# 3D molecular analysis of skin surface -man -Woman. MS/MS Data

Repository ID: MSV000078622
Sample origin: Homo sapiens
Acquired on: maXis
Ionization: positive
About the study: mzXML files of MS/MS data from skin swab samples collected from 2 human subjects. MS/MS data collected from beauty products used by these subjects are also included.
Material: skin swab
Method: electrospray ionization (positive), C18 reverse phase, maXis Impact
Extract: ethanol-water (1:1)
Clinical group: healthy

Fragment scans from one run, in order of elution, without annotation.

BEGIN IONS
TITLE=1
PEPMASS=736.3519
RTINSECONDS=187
719.4114 100
383.1942 53
133.0921 51
285.1213 50
619.1566 50
431.1084 48
733.2980 47
313.0160 46
650.1051 45
279.0453 43
END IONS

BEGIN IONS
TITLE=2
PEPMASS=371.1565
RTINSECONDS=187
369.2212 100
274.1549 58
264.0705 51
191.1679 50
314.1295 50
361.1986 49
358.0853 48
274.1369 47
195.1270 42
212.1818 42
END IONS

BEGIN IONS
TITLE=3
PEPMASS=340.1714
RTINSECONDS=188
133.0858 100
124.0803 76
221.1317 69
338.3447 67
155.0986 63
210.1172 63
237.0908 61
283.1757 59
265.1127 58
243.1499 54
END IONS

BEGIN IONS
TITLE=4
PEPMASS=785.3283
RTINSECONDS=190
724.6259 100
369.1306 91
379.2387 91
765.4354 87
400.4059 86
590.6201 78
373.9212 77
345.1339 75
181.0500 72
247.0536 72
END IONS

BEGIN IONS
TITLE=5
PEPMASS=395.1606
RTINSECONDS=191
208.1028 100
164.0872 56
230.1109 48
133.0887 46
303.1108 43
331.1599 43
247.1253 42
305.7043 42
232.1348 40
308.9871 38
END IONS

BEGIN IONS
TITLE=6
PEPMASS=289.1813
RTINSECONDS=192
170.1560 100
273.2174 13
245.0681 12
171.1596 11
159.9964 7
209.9498 6
219.0952 6
97.0653 6
100.9919 6
194.9712 6
END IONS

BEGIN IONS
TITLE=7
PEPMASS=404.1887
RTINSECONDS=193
241.1408 100
263.1473 52
99.0456 44
360.2124 42
393.8665 40
285.1599 39
382.1273 37
329.6984 36
181.0901 33
219.1217 33
END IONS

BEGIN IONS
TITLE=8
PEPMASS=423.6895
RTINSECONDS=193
415.2227 100
415.7281 54
404.7365 28
416.2230 24
416.7344 16
340.1720 15
393.2037 15
413.7516 14
139.1290 13
400.2426 13
END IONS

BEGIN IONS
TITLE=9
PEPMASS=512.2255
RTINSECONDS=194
510.3089 100
305.1687 86
279.9533 78
297.9397 77
501.7785 77
161.0932 72
492.2829 72
502.2896 71
181.0556 69
501.3005 69
END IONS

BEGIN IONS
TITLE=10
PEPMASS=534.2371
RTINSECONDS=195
532.3125 100
523.7924 70
531.8170 53
523.3044 46
523.9794 38
437.1696 36
492.7773 35
524.3028 35
494.2804 32
531.4397 32
END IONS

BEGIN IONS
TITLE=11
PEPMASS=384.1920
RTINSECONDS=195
349.1973 100
369.6543 66
382.1932 66
340.1462 61
221.1380 60
371.2208 56
382.1115 56
134.0984 55
177.1273 54
135.1004 52
END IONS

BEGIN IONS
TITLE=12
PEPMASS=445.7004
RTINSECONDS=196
437.2361 100
437.7371 33
434.7661 15
201.1347 14
443.8144 13
307.6801 13
349.1837 13
407.2236 12
419.8570 12
317.0810 12
END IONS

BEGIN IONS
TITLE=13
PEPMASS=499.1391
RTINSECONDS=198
331.1136 100
408.1801 99
497.1773 82
475.9216 81
323.6776 80
166.0327 70
228.1199 70
192.0867 65
363.1752 59
462.1910 59
END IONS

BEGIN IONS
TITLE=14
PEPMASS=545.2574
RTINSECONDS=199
181.0495 100
343.1034 51
185.0826 34
527.1725 34
529.1865 27
523.8064 25
195.1268 25
325.0954 23
487.1525 21
94.0195 20
END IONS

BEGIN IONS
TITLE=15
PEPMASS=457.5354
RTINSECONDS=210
452.2363 100
394.2215 56
299.1736 43
372.2026 43
451.9030 38
313.8361 36
265.1413 36
273.1887 35
455.1774 35
253.0315 32
END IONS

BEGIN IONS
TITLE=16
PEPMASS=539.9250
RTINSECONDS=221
480.4772 100
137.1340 90
283.1832 89
495.6570 84
189.0538 82
508.5029 82
519.0892 82
498.4810 81
272.1537 77
99.0891 76
END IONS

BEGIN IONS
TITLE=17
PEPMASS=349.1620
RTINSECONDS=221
98.9920 100
165.1006 89
214.0377 89
347.1483 80
202.0897 75
209.0452 73
183.0474 72
253.0601 72
292.2683 70
256.9081 64
END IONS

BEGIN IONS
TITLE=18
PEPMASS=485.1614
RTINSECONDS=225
483.2554 100
445.1399 85
482.2498 83
95.8711 82
205.0110 80
443.3322 80
407.1511 79
389.0706 76
156.0813 74
240.1860 74
END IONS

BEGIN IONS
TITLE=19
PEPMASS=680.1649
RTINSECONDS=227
439.5401 100
335.0165 90
665.6764 90
241.8636 80
658.5027 80
362.4130 79
582.9839 79
676.8177 79
227.1320 77
181.9882 75
END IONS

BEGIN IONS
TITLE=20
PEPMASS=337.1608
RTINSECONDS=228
335.1805 100
335.2140 48
115.0028 40
319.1074 40
132.0279 39
309.1092 38
317.1659 38
277.1500 34
319.1536 34
187.0754 33
END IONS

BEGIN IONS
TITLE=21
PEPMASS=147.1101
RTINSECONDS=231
129.1146 100
131.9663 51
111.1099 50
120.1093 44
130.0099 44
132.0714 40
123.9871 39
132.0051 37
114.0934 36
133.9579 36
END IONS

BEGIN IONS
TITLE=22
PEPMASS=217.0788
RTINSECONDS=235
215.0843 100
192.9702 92
215.0609 85
168.0877 81
161.1184 70
133.1071 62
170.0905 55
157.1273 23
END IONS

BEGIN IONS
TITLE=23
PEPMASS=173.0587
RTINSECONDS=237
153.9951 100
156.9502 98
165.0572 72
132.0056 70
154.0569 24
END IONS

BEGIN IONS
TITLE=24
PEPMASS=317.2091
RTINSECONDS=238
198.1871 100
199.1895 40
315.2294 19
161.0829 9
315.2692 8
178.0608 8
273.1461 8
120.0221 8
279.1512 8
127.0457 8
END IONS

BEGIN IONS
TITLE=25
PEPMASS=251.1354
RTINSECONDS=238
170.0333 100
249.2349 98
119.0778 88
215.0842 86
223.0360 86
120.0809 81
125.1397 81
103.8980 75
156.9751 75
118.0011 72
END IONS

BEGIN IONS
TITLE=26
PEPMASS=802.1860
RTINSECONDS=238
408.1114 100
731.9610 85
613.1984 82
595.2180 78
265.1059 76
323.0904 73
459.1667 73
634.2548 73
241.1369 72
359.0682 72
END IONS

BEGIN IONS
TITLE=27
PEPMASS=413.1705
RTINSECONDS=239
411.3482 100
411.1604 94
411.2208 92
332.1272 81
395.2459 78
397.2304 72
411.3945 69
201.1291 68
266.1892 67
273.0837 65
END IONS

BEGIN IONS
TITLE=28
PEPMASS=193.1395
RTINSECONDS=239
152.0015 100
162.0676 93
174.1474 93
136.0782 84
174.0030 80
132.1057 77
149.9681 71
131.0785 70
167.9751 68
150.9704 64
END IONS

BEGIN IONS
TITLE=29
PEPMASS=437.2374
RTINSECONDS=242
435.2780 100
376.9784 82
351.2238 59
435.2292 55
303.0792 51
401.2380 50
219.9677 48
295.1944 46
321.0119 46
376.1482 43
END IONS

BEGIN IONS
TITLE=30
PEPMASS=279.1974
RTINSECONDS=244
217.1934 100
277.1797 94
165.9967 75
108.9910 72
210.9744 72
243.1309 68
277.0992 68
164.9778 60
138.1308 57
248.0048 57
END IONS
